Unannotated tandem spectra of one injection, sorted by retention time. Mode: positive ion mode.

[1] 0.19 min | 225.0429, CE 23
#mass/charge;RelativeIntensity
225.0431;100.0
155.0401;32.6
139.0906;27.7

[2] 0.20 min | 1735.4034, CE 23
#mass/charge;RelativeIntensity
1435.3925;84.4
763.8349;58.7
586.0409;51.4
228.9672;71.8
213.6015;55.2
202.0894;100.0
178.3421;51.6

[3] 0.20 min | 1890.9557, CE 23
#mass/charge;RelativeIntensity
1078.9723;26.0
624.1580;28.4
601.7145;24.2
311.2206;25.7
307.5665;26.9
228.9617;100.0
219.4612;22.6
202.0894;35.4
182.1184;24.0
151.6955;23.8

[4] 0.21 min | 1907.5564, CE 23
#mass/charge;RelativeIntensity
1513.7485;100.0
1418.6975;86.7
817.5610;66.7
732.0492;76.5
714.2728;75.3
695.4347;72.8
435.5587;85.3
231.6182;65.5
191.9567;69.7

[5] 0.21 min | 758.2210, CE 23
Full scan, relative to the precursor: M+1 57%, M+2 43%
#mass/charge;RelativeIntensity
503.1071;59.6
429.0878;54.3
415.0372;41.1
359.0282;35.5
355.0700;34.5
299.0616;100.0
281.0508;43.6
239.0952;18.8
221.0848;18.6
167.0554;8.8

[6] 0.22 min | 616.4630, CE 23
#mass/charge;RelativeIntensity
596.3005;43.9
507.7670;56.4
260.0862;62.6
228.9643;64.1
202.0894;100.0
109.9139;59.9
98.8579;54.4
88.9782;55.9

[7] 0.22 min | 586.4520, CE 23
#mass/charge;RelativeIntensity
504.4287;55.5
377.0635;37.6
334.2892;39.2
266.2241;39.3
228.9648;100.0
202.0894;82.7
133.0862;47.8
121.8432;40.7
105.0702;41.2
62.0261;38.5

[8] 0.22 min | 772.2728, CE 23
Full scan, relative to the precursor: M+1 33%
#mass/charge;RelativeIntensity
725.1926;99.4
601.7383;93.6
545.0568;100.0
531.1401;98.1
440.1539;99.3
116.1134;88.0

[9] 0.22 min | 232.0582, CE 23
#mass/charge;RelativeIntensity
232.0583;100.0
219.5762;12.7
180.6068;12.4
139.9603;13.9
103.4785;12.5
102.2244;12.4
65.5719;13.6
61.7268;12.2
56.5291;12.8
56.2048;12.6

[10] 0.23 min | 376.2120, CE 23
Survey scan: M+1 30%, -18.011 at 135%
#mass/charge;RelativeIntensity
322.6713;90.3
272.4496;80.5
174.5680;88.2
118.1088;80.8
117.7146;75.5
116.4740;77.2
106.5779;82.5
88.9782;100.0
77.4825;90.7
62.3669;85.5

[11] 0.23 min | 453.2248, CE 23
#mass/charge;RelativeIntensity
453.2250;100.0
391.2867;23.7
228.9725;22.6
226.0363;26.3
88.9781;23.3
84.9183;19.8
58.0336;21.4

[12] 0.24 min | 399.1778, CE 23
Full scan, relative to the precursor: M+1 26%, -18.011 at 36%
#mass/charge;RelativeIntensity
399.1780;100.0
352.9373;1.9
291.0692;2.2
281.1288;1.9
245.1537;2.3
202.0781;13.3
98.8847;2.1

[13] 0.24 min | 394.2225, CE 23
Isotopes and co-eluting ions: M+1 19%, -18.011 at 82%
#mass/charge;RelativeIntensity
362.9051;21.7
272.0369;19.9
203.0833;20.7
202.0782;100.0
161.1024;23.5
60.9823;22.1

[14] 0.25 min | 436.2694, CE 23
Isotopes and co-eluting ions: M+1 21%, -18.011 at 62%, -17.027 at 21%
#mass/charge;RelativeIntensity
369.9456;16.8
228.9655;29.2
203.0850;19.4
202.0779;100.0

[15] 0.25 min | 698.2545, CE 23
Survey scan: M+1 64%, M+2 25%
#mass/charge;RelativeIntensity
590.0328;21.2
571.6628;20.7
400.4818;21.0
352.3528;22.2
334.1438;20.7
295.1056;20.8
225.0990;29.9
202.0780;100.0
88.9784;22.9
74.1071;23.3

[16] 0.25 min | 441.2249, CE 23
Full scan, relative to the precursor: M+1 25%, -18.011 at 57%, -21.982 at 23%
#mass/charge;RelativeIntensity
441.2244;100.0
251.0647;3.0
203.0843;4.1
202.0776;19.3
60.0329;3.2

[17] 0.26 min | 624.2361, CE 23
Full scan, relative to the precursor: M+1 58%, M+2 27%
#mass/charge;RelativeIntensity
228.9720;23.6
228.9602;23.4
202.0780;100.0
136.1418;14.8
135.8409;14.5
125.9312;15.8

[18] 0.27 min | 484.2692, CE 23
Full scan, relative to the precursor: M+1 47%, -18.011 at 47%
#mass/charge;RelativeIntensity
484.2760;100.0
406.1411;34.5
209.2197;38.4
197.9667;32.0
157.1186;30.9
144.9620;37.2
105.9926;31.4
98.9632;35.5
82.0955;37.4

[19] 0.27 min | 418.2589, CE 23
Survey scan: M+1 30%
#mass/charge;RelativeIntensity
350.3443;14.8
202.0782;100.0
149.9077;13.3
127.9181;13.7
117.0106;17.3
88.9783;22.5

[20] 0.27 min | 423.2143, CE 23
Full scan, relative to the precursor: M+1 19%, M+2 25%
#mass/charge;RelativeIntensity
423.2140;100.0
214.2701;4.8
202.0779;39.0
143.9016;5.4
76.9930;7.1
56.9189;5.1

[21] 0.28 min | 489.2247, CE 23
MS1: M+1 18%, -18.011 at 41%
#mass/charge;RelativeIntensity
489.2250;100.0
367.0103;5.3
316.9420;5.1
305.7010;5.8
238.8650;5.4
61.9722;5.2

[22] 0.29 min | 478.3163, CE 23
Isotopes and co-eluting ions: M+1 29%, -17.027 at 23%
#mass/charge;RelativeIntensity
290.0489;100.0
248.7163;88.9
209.0637;95.4
127.9766;96.6
72.9284;92.8
68.9605;94.1
53.9982;97.9

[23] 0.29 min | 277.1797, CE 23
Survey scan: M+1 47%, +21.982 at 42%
#mass/charge;RelativeIntensity
277.1794;100.0
252.0030;6.5
228.9699;8.5
202.0895;15.1
173.1012;7.0
154.9319;6.9
150.9498;7.6
80.8674;6.8

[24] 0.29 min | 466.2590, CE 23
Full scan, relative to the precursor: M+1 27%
#mass/charge;RelativeIntensity
168.5399;91.4
110.4420;88.6
106.1218;86.2
97.4283;84.5
85.7456;86.8
68.7517;98.8
64.3165;100.0
61.5483;85.1
59.1107;89.2
58.8673;85.5

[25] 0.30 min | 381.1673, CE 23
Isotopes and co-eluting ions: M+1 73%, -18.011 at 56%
#mass/charge;RelativeIntensity
381.1667;100.0
232.1317;4.7
161.1606;4.0
55.0480;5.1

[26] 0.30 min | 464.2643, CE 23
#mass/charge;RelativeIntensity
447.9356;95.7
185.7964;100.0
185.1696;95.6
102.9517;80.7

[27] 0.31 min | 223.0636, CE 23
#mass/charge;RelativeIntensity
223.0637;100.0
210.8174;11.1
157.1253;11.6
137.8942;12.6
55.9123;13.3

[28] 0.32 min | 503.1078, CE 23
#mass/charge;RelativeIntensity
415.0374;79.3
299.0616;100.0
281.0519;37.9
167.0564;42.3
143.0250;30.0
138.9353;27.1
130.1048;27.4
87.9982;28.9
83.0913;29.7
69.1028;28.2

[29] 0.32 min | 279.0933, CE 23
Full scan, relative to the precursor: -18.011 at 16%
#mass/charge;RelativeIntensity
279.0932;100.0
228.9665;9.3
105.9827;7.4
102.0856;9.0
100.8902;8.9

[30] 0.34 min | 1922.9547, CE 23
#mass/charge;RelativeIntensity
1584.6339;83.7
1461.9139;64.1
771.2477;66.7
602.4414;60.6
601.0844;66.3
547.4338;64.6
513.2209;60.3
393.2499;74.0
202.0893;100.0

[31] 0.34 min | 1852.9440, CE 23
#mass/charge;RelativeIntensity
742.6876;81.0
706.3454;83.0
662.6002;77.0
620.0313;74.3
380.1232;85.5
344.2718;76.1
228.9690;100.0

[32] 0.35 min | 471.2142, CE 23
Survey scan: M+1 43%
#mass/charge;RelativeIntensity
471.2143;100.0
463.9060;14.0
263.9472;14.6
247.7679;14.0
228.9657;14.1
212.9182;14.7

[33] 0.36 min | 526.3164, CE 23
#mass/charge;RelativeIntensity
497.6514;68.9
295.2812;57.7
275.7927;67.8
205.1488;67.7
202.0894;100.0
195.7805;55.7
190.9132;54.0
190.0093;61.3
120.1140;64.7
100.9583;67.9

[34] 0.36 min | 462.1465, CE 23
#mass/charge;RelativeIntensity
254.0882;81.7
180.1210;72.6
171.8043;76.1
145.1657;86.9
111.1525;100.0
103.8631;92.0
75.9535;87.5

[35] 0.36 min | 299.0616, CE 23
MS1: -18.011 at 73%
#mass/charge;RelativeIntensity
299.0620;100.0
269.6526;54.4
229.4110;51.3
94.6002;54.8
76.9283;56.3
61.6437;53.4
56.8298;57.0

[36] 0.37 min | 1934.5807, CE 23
#mass/charge;RelativeIntensity
1481.4381;80.7
1293.8485;80.1
898.5045;89.1
719.2303;88.0
543.9670;81.6
291.7971;82.3
240.5259;91.3
228.9713;100.0
181.9259;81.9
158.8071;86.4

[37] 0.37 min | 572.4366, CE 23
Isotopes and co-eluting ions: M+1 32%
#mass/charge;RelativeIntensity
428.4716;100.0
407.3469;82.5
274.7691;80.2
228.9653;98.0
226.0915;86.5
154.8369;88.5
68.0902;71.4

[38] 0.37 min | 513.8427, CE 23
#mass/charge;RelativeIntensity
400.1384;95.1
277.9456;100.0
261.2066;94.7
113.8399;80.5

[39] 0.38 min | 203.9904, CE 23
#mass/charge;RelativeIntensity
203.9905;100.0
157.0841;14.0
106.0263;14.0
88.9781;17.6
57.9298;13.6
54.9726;12.6
51.0156;14.3

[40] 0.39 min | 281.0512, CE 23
#mass/charge;RelativeIntensity
281.0513;65.7
261.8461;18.7
228.9622;100.0

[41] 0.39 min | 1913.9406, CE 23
#mass/charge;RelativeIntensity
605.1149;68.8
327.2372;66.1
264.6755;67.9
255.1657;83.8
228.9646;100.0
221.5983;57.5
181.9947;54.9

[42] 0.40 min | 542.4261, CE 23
#mass/charge;RelativeIntensity
440.2119;86.7
230.0912;93.0
217.1205;91.8
159.1619;100.0

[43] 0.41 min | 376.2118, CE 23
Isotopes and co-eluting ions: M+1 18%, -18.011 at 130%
#mass/charge;RelativeIntensity
236.1288;52.5
220.9762;52.3
202.0893;100.0
122.1012;51.4
88.9781;54.7
75.0658;52.4
72.0818;68.5

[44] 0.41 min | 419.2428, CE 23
#mass/charge;RelativeIntensity
280.7409;25.2
279.2130;28.9
277.0560;23.7
232.1885;26.5
228.9714;100.0
228.9559;50.8
202.0894;59.2
100.1366;26.4
63.0837;35.8

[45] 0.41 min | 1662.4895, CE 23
#mass/charge;RelativeIntensity
1216.0341;100.0
392.4005;97.5
299.6450;90.7
286.3275;92.3
249.4247;94.2
236.0247;83.2
174.5250;82.7
164.2983;92.8
156.4324;87.8
152.5298;83.0

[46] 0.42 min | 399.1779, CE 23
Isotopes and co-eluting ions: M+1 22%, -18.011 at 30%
#mass/charge;RelativeIntensity
399.1778;100.0
273.1143;2.2
259.0841;2.4
228.9646;2.2
122.0002;2.0
117.9236;2.0
98.0941;2.1
68.9572;1.9

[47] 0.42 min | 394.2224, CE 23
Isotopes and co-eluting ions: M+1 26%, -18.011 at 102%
#mass/charge;RelativeIntensity
392.2805;79.6
366.7132;85.6
318.7936;79.5
228.9596;100.0
206.7586;65.5
185.8239;75.2
169.0320;84.2

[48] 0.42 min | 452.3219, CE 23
#mass/charge;RelativeIntensity
402.2520;35.9
361.7938;100.0
228.9652;58.9
150.8660;38.6
87.0978;34.0
53.9902;35.2

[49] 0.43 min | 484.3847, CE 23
#mass/charge;RelativeIntensity
452.4860;88.0
277.0165;91.5
253.0078;90.6
127.9672;81.2
88.9781;100.0

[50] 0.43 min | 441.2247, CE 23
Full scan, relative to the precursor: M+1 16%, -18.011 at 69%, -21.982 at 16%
#mass/charge;RelativeIntensity
441.2246;100.0
379.0911;3.1
228.9632;4.5
209.7995;2.9
137.0983;2.7

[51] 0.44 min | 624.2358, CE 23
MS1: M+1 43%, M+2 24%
#mass/charge;RelativeIntensity
497.4903;85.2
386.2991;85.6
159.2095;87.6
140.9841;93.6
129.8969;100.0
73.0446;84.7

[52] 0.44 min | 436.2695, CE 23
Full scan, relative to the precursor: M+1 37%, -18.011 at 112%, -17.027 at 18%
#mass/charge;RelativeIntensity
409.7766;92.9
304.3520;93.7
228.9638;100.0
208.9298;83.7
137.8764;87.7
66.9008;87.8

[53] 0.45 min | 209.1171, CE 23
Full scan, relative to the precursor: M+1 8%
#mass/charge;RelativeIntensity
209.1172;100.0
135.0804;76.9

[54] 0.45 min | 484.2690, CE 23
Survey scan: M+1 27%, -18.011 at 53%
#mass/charge;RelativeIntensity
228.9677;100.0
205.2532;64.6
187.8837;63.6
176.0321;77.6
162.0062;61.2
137.9389;59.5

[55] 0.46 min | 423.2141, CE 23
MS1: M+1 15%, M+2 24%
#mass/charge;RelativeIntensity
423.2136;100.0
381.8000;37.6
363.7900;67.4
228.9644;9.7
115.9723;6.5

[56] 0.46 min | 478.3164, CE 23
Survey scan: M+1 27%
#mass/charge;RelativeIntensity
238.8776;89.6
228.9722;100.0
146.0203;74.3
114.8966;79.7
102.0461;86.7
88.9779;74.7

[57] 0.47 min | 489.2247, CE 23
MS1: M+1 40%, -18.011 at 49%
#mass/charge;RelativeIntensity
489.2257;100.0
400.9868;6.9
367.2225;6.2
190.8687;6.8
90.0197;7.4
88.9784;8.4
71.0105;5.9
58.0300;6.1

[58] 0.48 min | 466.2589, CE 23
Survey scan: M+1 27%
#mass/charge;RelativeIntensity
355.1126;92.9
179.0765;79.8
77.9596;100.0
73.9632;82.5
69.0687;88.9
52.0612;86.9
51.0163;95.9

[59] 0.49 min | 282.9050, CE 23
#mass/charge;RelativeIntensity
202.0895;100.0
69.0928;60.6
51.9407;70.4

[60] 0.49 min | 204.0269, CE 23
#mass/charge;RelativeIntensity
204.0270;100.0
202.0895;13.1
174.0020;7.5
173.2054;7.1
150.1413;8.9
146.0796;7.2
64.0736;8.5

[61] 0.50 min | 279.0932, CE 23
#mass/charge;RelativeIntensity
279.0931;100.0
228.9686;13.5
202.0776;56.6
103.8734;8.5
89.9375;9.3

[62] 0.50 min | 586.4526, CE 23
#mass/charge;RelativeIntensity
228.9701;93.7
202.0781;100.0
175.9949;17.4
125.1579;17.4
93.9966;20.0
65.0326;20.1

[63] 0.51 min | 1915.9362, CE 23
#mass/charge;RelativeIntensity
1665.7100;18.7
894.3679;19.1
541.9810;20.8
418.2456;19.1
380.7331;23.0
286.2406;18.0
228.9711;70.7
223.3618;19.7
202.0781;100.0
153.7869;20.7

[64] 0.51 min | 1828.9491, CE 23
#mass/charge;RelativeIntensity
1693.7688;23.5
1690.4307;23.7
1421.2581;22.8
1276.2350;23.7
1200.5117;24.0
624.1692;20.3
562.5326;21.3
383.1307;25.0
266.0992;21.7
202.0782;100.0

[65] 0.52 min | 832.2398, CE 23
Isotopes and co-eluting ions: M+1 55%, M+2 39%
#mass/charge;RelativeIntensity
503.1087;16.4
429.0898;18.0
415.0381;16.4
359.0285;10.7
355.0704;100.0
299.0621;37.8
281.0507;14.1
239.0955;20.0
221.0840;12.5
202.0775;42.6

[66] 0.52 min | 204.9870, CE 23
#mass/charge;RelativeIntensity
204.9873;100.0
203.0834;9.9
202.0780;59.1
157.1278;9.4
97.8977;10.3
88.9782;19.1
48.9801;10.3

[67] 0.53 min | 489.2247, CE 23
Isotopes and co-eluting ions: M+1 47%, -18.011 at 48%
#mass/charge;RelativeIntensity
465.7831;16.0
437.0562;13.7
367.1333;12.8
353.3882;16.6
228.9710;14.2
202.0775;100.0
60.0852;13.7

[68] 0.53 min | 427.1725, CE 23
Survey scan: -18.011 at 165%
#mass/charge;RelativeIntensity
427.1723;86.8
356.7909;16.9
336.6575;19.9
228.9602;17.4
202.0781;100.0
183.9846;16.9
117.8705;18.8

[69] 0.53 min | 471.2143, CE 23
#mass/charge;RelativeIntensity
471.2129;100.0
342.0616;13.2
203.0818;19.5
202.0779;74.0
191.2236;13.5
186.0835;14.3

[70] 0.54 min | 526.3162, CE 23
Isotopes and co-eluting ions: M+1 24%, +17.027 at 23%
#mass/charge;RelativeIntensity
494.3347;65.9
452.4718;72.2
451.0659;86.6
384.2960;93.4
279.0994;64.0
252.2350;77.4
228.9669;100.0
110.0365;73.2

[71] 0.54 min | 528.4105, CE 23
#mass/charge;RelativeIntensity
279.9792;27.4
275.1093;27.1
263.2166;26.4
235.7645;27.4
228.9639;100.0
172.1337;24.3

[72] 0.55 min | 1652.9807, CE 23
#mass/charge;RelativeIntensity
1563.5321;93.0
1281.4324;100.0
1199.7356;82.4
424.7255;80.4
398.4185;73.1
234.9153;93.3
181.1544;81.2
172.2769;73.6

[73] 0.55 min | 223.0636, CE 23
#mass/charge;RelativeIntensity
223.0632;100.0
96.0801;12.1
86.9981;12.5

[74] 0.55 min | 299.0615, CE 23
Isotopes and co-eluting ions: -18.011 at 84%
#mass/charge;RelativeIntensity
299.0629;91.7
225.1279;100.0
201.0699;73.0
184.1046;65.3
112.9416;63.5
70.9405;61.5

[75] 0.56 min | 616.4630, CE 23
#mass/charge;RelativeIntensity
210.9220;86.0
162.9133;100.0
148.9096;95.1
113.0686;96.7

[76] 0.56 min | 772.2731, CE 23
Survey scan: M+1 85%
#mass/charge;RelativeIntensity
767.8292;55.0
342.2781;65.2
319.3523;67.9
88.9783;58.8
80.9479;100.0

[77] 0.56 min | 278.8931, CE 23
#mass/charge;RelativeIntensity
147.1164;100.0
129.0780;97.3

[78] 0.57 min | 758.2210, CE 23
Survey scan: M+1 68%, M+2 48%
#mass/charge;RelativeIntensity
503.1072;58.3
429.0889;54.7
415.0368;48.3
359.0283;31.8
355.0708;41.4
341.0186;16.0
299.0619;100.0
281.0512;26.7
239.0954;16.9
221.0847;19.0

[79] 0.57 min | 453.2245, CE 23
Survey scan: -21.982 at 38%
#mass/charge;RelativeIntensity
453.2244;100.0
446.3755;21.6
301.3279;22.4
213.9844;24.0
90.0567;25.1
66.0133;28.9

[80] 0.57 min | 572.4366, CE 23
#mass/charge;RelativeIntensity
464.6380;92.7
421.0101;95.9
321.6316;86.7
242.8845;80.7
187.6214;89.7
161.9075;100.0
155.5121;77.8
135.6148;77.0
120.6954;91.4
90.2585;87.9

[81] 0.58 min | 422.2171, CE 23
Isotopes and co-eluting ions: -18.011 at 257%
#mass/charge;RelativeIntensity
398.1656;100.0
346.9435;92.4
328.3886;88.0
258.1903;86.8
127.9848;83.7
80.0794;94.3

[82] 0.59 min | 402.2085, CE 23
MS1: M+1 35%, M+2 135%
#mass/charge;RelativeIntensity
145.9819;78.6
98.8810;100.0
76.9710;83.3
60.0695;74.9

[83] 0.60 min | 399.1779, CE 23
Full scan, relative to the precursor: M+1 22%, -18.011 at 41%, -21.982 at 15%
#mass/charge;RelativeIntensity
399.1776;100.0
313.9077;2.2
244.7545;2.1
228.9663;1.9
200.9138;2.0
144.1904;2.3
115.1139;2.1
109.9139;2.0
78.9616;2.1
73.9329;2.1

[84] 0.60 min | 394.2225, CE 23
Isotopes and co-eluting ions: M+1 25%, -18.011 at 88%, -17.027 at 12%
#mass/charge;RelativeIntensity
252.3392;18.6
228.9661;100.0
203.3963;20.1
110.0187;18.2
102.7279;20.8
90.6558;19.9
68.3356;19.6
53.8853;16.1
52.5336;20.0
50.6627;20.2

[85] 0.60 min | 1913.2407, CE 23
#mass/charge;RelativeIntensity
1886.2538;49.2
1288.0343;50.2
975.7220;49.3
781.9825;43.4
392.9274;50.5
343.9911;46.6
202.0895;100.0
152.4700;45.8

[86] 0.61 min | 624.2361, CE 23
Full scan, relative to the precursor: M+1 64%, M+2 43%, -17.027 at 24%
#mass/charge;RelativeIntensity
606.9134;24.8
402.9308;20.4
401.4014;21.6
263.1329;22.3
228.9657;100.0
212.0666;20.3
146.8822;25.3
74.8816;19.7

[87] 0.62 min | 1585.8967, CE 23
#mass/charge;RelativeIntensity
894.0571;62.4
799.7075;70.8
667.9360;62.0
646.5646;61.8
386.9417;62.2
360.2088;71.2
314.4217;73.9
249.3416;68.8
228.9644;85.3
202.0894;100.0

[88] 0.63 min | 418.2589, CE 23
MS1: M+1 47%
#mass/charge;RelativeIntensity
373.8371;67.6
353.2635;69.1
298.8167;74.9
88.9782;100.0

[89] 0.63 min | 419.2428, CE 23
#mass/charge;RelativeIntensity
323.6247;100.0
196.2471;97.5
97.4603;76.7
69.5753;75.7
65.4972;74.4
58.4143;76.7
55.7540;83.0
54.2503;69.1

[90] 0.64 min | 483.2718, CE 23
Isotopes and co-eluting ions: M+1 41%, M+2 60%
#mass/charge;RelativeIntensity
272.7351;73.6
228.9633;100.0
166.1510;69.3
154.0191;72.9
82.0758;64.2
76.0027;75.7

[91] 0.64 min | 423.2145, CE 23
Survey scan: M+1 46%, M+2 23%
#mass/charge;RelativeIntensity
423.2142;100.0
353.4597;6.2
239.5614;7.5
193.4142;6.3
163.1327;6.1
143.5851;6.4
88.9782;6.1
73.8368;6.7
61.5878;7.3
60.3573;6.3

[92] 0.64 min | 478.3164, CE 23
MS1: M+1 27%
#mass/charge;RelativeIntensity
374.7262;93.2
346.1171;100.0
222.9556;82.9
117.0377;89.1

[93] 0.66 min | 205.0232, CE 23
#mass/charge;RelativeIntensity
205.0232;100.0
199.8981;6.9

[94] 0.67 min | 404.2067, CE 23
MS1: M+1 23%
#mass/charge;RelativeIntensity
267.9979;96.7
251.1045;100.0
228.9625;94.3
87.0877;76.7
68.0885;88.1
64.0259;85.0
53.9248;81.7

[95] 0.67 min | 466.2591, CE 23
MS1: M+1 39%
#mass/charge;RelativeIntensity
368.4807;88.5
223.1953;91.2
212.6334;92.1
212.6207;89.9
185.7465;100.0
184.4886;93.6
125.5633;87.4
97.5067;90.1
84.3361;92.2
62.1733;93.7

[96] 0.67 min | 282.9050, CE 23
#mass/charge;RelativeIntensity
211.1131;18.4
203.0854;100.0
145.0623;16.7
124.9286;17.9
120.1107;16.7
88.9782;24.8

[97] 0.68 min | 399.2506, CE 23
#mass/charge;RelativeIntensity
384.9443;100.0
226.8373;84.2
96.0157;86.2
64.0545;88.0
64.0523;91.0

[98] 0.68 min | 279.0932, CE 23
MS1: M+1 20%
#mass/charge;RelativeIntensity
279.0933;100.0
247.5576;7.7
215.6345;8.6
192.7497;7.8
115.6238;8.5
95.3370;7.7
88.6622;8.3
69.5464;7.8
63.4055;8.0
59.2093;7.9

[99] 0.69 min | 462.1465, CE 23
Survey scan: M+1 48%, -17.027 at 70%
#mass/charge;RelativeIntensity
258.0486;90.1
251.6695;79.7
192.6638;90.1
190.2564;82.2
170.9530;82.5
165.5278;80.6
85.3563;86.5
61.8272;86.5
58.8354;100.0
53.2064;82.7

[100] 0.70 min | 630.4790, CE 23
#mass/charge;RelativeIntensity
541.4327;72.3
496.1389;70.0
425.6993;69.3
342.1551;72.1
341.3605;87.3
275.8935;72.3
228.9601;100.0
215.1656;75.2
103.0828;73.9

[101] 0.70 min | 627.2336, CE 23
#mass/charge;RelativeIntensity
516.2442;17.3
429.3221;19.9
392.9293;21.3
345.0523;20.0
203.0856;100.0
193.0473;21.2
158.9804;17.4
128.1257;21.1
104.0241;18.1

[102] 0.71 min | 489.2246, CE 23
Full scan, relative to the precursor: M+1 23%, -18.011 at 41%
#mass/charge;RelativeIntensity
489.2246;100.0
412.6591;4.4
400.9868;4.9
341.8379;4.3
337.1119;5.1
228.9679;11.1
142.9765;5.8

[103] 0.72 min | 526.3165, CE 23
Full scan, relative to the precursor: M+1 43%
#mass/charge;RelativeIntensity
450.4259;80.8
228.9632;100.0
191.8255;65.3
114.0055;61.4
106.0416;57.7
105.9701;64.8
100.1010;64.7
67.9063;62.2

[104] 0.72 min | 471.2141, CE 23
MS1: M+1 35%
#mass/charge;RelativeIntensity
471.2139;100.0
342.4001;13.2
244.2515;13.2
238.8735;13.3
105.0192;14.4
65.8949;12.9

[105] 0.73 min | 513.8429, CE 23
#mass/charge;RelativeIntensity
319.3163;100.0
160.6188;84.8
147.3954;90.8
113.3320;81.5
57.2169;94.4

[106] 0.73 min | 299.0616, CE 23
#mass/charge;RelativeIntensity
299.0621;98.4
244.9336;47.9
202.0895;100.0
173.0851;51.9
123.8775;48.5

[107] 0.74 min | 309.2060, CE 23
#mass/charge;RelativeIntensity
261.1774;88.7
167.0965;90.2
138.9656;89.6
119.9883;93.7
109.9339;100.0
56.9060;80.3

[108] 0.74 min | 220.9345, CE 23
#mass/charge;RelativeIntensity
202.0894;92.1
90.9766;100.0

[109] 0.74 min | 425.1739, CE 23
#mass/charge;RelativeIntensity
425.1746;100.0
349.8228;24.7
345.8880;18.9
275.7914;22.3
228.9742;51.6
228.9587;72.7
136.0511;21.0
124.9764;19.1
104.0852;24.0
68.0508;24.4

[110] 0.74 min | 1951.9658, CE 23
#mass/charge;RelativeIntensity
1289.4528;88.3
737.4418;87.0
480.2421;100.0
380.2180;77.4
363.9326;91.9
251.9783;87.8
210.0406;82.9
203.4974;83.6
164.3878;79.2
157.9115;88.7

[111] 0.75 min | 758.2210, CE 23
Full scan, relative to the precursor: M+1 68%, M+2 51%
#mass/charge;RelativeIntensity
503.1075;68.0
429.0883;67.3
415.0371;48.0
359.0276;29.4
355.0695;47.7
299.0616;100.0
281.0513;46.8
239.0952;18.8
225.0429;11.8
221.0848;21.4

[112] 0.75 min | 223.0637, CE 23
#mass/charge;RelativeIntensity
223.0631;100.0
202.0894;30.0
133.9327;15.2
80.0022;15.5
59.9268;16.8

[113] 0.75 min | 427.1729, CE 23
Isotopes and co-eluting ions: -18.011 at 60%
#mass/charge;RelativeIntensity
427.1717;100.0
412.9656;19.5
115.0592;17.2
88.9999;16.3

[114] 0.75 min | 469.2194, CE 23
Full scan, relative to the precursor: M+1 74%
#mass/charge;RelativeIntensity
469.2200;100.0
258.2506;22.5
228.9694;39.4
196.9302;23.5
175.1698;22.5
155.0520;22.2
92.9627;23.5

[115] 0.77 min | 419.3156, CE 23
#mass/charge;RelativeIntensity
311.2343;20.0
226.8619;24.4
204.9958;18.8
204.8324;20.7
202.0782;100.0
84.9897;21.6
82.0976;16.7
80.9697;21.4
50.9029;21.2

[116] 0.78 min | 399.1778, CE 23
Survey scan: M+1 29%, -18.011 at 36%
#mass/charge;RelativeIntensity
399.1778;100.0
264.8049;2.5
202.0774;10.0
166.1928;2.1
146.9406;2.1
91.0533;2.0
63.0375;2.1

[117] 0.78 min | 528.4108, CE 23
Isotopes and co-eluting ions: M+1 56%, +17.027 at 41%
#mass/charge;RelativeIntensity
408.0872;14.8
228.9679;22.6
202.0784;100.0
195.1674;15.6
156.8314;13.9
155.1230;13.4
133.0862;13.4
115.0357;14.7
88.9785;14.1
59.9906;16.5

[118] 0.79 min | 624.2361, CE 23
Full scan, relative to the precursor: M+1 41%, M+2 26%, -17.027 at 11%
#mass/charge;RelativeIntensity
515.6248;17.7
459.9132;18.2
347.2735;20.8
202.0883;17.8
202.0782;100.0
76.0861;18.7

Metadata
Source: Homo sapiens
MS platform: Thermo Orbitrap Exploris 240
Preparation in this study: Cells washed with PBS, scraped in cold 50% methanol, lipids extracted twice with chloroform, dried, resuspended in methanol:chloroform:isopropanol 1:1:1; reverse-phase C18 UHPLC, Orbitrap Exploris 240, positive mode, full scan with dd-MS2.
Treatment: HCMV infection (TB40/E-GFP)
Material: cultured fibroblast cells
Time: 48 hours post infection
Strain: HFF-hTERT fibroblasts
Project: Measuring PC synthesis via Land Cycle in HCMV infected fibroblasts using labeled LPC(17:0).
